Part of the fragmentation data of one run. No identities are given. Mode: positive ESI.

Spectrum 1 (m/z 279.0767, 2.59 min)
92.015[278] 108.012[648] 122.041[81]
124.057[999] 125.060[57] 155.985[440]
186.011[263] 204.023[555] 213.094[183]
279.077[119]

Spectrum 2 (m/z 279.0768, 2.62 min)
92.015[240] 108.012[572] 122.041[76]
124.057[999] 125.059[57] 155.986[395]
186.011[239] 204.023[460] 213.094[187]
279.076[88]

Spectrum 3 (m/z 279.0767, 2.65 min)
92.015[274] 108.012[595] 122.041[100]
124.057[999] 125.060[58] 155.986[419]
186.011[254] 204.023[544] 213.094[213]
279.076[106]

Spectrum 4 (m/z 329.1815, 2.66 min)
86.061[57] 105.038[44] 136.048[38]
169.108[52] 177.028[33] 185.074[37]
185.142[55] 216.092[33] 327.166[999]
329.180[511]

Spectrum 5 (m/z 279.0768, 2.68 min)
92.014[291] 108.013[705] 120.051[166]
122.042[136] 124.058[999] 155.986[388]
186.010[244] 204.023[422] 213.094[228]
279.077[92]

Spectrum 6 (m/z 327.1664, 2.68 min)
98.943[43] 159.056[35] 169.083[39]
187.052[34] 241.054[37] 325.149[198]
327.166[999]

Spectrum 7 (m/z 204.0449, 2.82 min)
89.003[29] 90.010[29] 116.018[169]
119.054[34] 144.017[520] 145.040[30]
145.997[28] 162.030[999] 163.033[104]

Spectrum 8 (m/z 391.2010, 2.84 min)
93.035[61] 136.050[76] 147.017[69]
148.997[128] 158.093[76] 171.092[50]
217.103[52] 322.093[48] 389.185[83]
391.201[999]

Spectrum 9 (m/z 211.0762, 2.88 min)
77.000[75] 107.017[51] 119.056[51]
122.006[122] 124.022[88] 135.014[57]
137.033[105] 165.030[999] 166.035[103]
167.038[83]

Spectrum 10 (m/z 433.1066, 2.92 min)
283.046[619] 284.052[221] 313.058[999]
314.061[224] 323.080[159] 337.061[209]
367.071[117] 379.072[123] 397.083[276]
415.097[147]

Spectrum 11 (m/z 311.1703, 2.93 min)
120.052[109] 123.013[24] 131.057[29]
136.048[33] 159.093[29] 207.115[36]
213.112[26] 309.120[36] 309.150[35]
311.171[999]

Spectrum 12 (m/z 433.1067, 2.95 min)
283.046[997] 284.050[219] 309.063[210]
313.058[999] 314.062[183] 323.079[224]
337.059[368] 349.060[140] 379.072[202]
397.083[184]

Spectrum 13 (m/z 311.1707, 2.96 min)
105.038[80] 109.032[71] 137.033[67]
145.071[72] 147.091[77] 151.013[78]
185.071[71] 207.119[89] 309.154[200]
311.171[999]

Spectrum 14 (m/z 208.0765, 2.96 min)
79.016[77] 91.020[54] 103.021[164]
105.037[999] 106.037[49] 109.032[65]
119.055[47] 130.036[281] 131.056[52]
148.049[392]

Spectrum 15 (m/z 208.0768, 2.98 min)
79.017[59] 103.022[107] 104.026[50]
105.037[999] 106.040[42] 119.019[46]
121.035[48] 123.051[37] 130.036[107]
148.049[363]

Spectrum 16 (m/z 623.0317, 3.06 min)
331.942[95] 393.963[211] 413.970[126]
415.966[105] 455.982[172] 475.989[196]
477.985[335] 540.004[852] 558.015[301]
623.032[999]

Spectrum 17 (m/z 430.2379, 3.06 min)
99.011[41] 102.058[62] 115.008[100]
123.087[114] 159.040[260] 160.043[27]
216.104[999] 217.107[138] 242.121[53]
430.239[61]

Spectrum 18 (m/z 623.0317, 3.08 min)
331.944[109] 393.962[215] 413.969[148]
415.965[141] 455.982[188] 475.989[226]
477.985[355] 540.004[934] 558.015[300]
623.032[999]

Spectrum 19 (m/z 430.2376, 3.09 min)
99.011[80] 102.057[48] 115.007[86]
123.087[124] 159.040[372] 176.067[40]
216.103[999] 217.106[132] 242.124[67]
430.237[108]

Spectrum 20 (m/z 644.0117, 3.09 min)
207.080[539] 208.083[115] 305.124[50]
333.120[999] 334.121[170] 335.138[72]
337.147[57] 339.170[39] 602.019[62]
644.006[110]

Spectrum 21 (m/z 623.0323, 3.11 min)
393.963[205] 413.970[125] 415.966[131]
455.983[156] 475.989[192] 477.986[362]
540.004[916] 541.010[106] 558.014[292]
623.031[999]

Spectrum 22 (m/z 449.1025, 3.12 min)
84.992[72] 152.992[142] 163.014[96]
287.041[232] 288.045[53] 289.057[161]
290.059[48] 303.037[999] 304.040[187]
305.043[36]

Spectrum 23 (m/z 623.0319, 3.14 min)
331.942[118] 393.962[222] 413.970[125]
415.965[120] 455.981[191] 475.989[193]
477.985[366] 540.004[919] 558.014[310]
623.032[999]

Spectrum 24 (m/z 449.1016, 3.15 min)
121.071[69] 152.993[713] 161.032[82]
163.015[441] 164.016[82] 289.058[999]
290.060[114] 303.036[285] 317.053[95]
447.195[71]

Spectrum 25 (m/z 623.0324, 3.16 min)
331.943[103] 393.963[216] 413.971[140]
415.965[117] 455.982[168] 475.989[195]
477.985[335] 540.005[927] 558.015[298]
623.032[999]

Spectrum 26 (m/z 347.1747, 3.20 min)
157.074[149] 189.071[128] 203.087[119]
225.108[459] 255.157[119] 265.144[238]
283.154[999] 284.162[201] 316.179[132]
329.161[158]

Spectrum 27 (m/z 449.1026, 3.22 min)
96.995[64] 152.992[999] 163.015[577]
164.018[78] 171.004[82] 179.011[96]
184.051[361] 289.056[875] 290.059[187]
317.054[271]

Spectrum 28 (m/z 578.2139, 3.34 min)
150.028[429] 151.013[191] 151.035[218]
192.044[999] 193.051[667] 206.063[201]
269.067[170] 312.077[212] 325.083[208]
328.105[334]

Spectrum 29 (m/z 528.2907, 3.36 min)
109.070[196] 155.080[200] 159.091[186]
229.125[478] 269.160[999] 270.159[284]
277.201[283] 351.243[587] 352.246[191]
369.255[443]

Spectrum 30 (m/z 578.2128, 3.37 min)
150.028[453] 151.036[234] 192.044[999]
193.052[649] 194.057[265] 206.061[209]
269.066[245] 312.074[203] 326.092[349]
328.105[425]

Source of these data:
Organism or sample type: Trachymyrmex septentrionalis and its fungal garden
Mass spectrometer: impact HD
Sample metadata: latitude and longitude as deposited: 34.69 N, 78.62 W; material: fungus garden; extract: dichloromethane:methanol 2:1
Study: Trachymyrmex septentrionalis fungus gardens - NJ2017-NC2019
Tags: Trachymyrmex septentrionalis, Fungus garden, Fungus-growing ants
Repository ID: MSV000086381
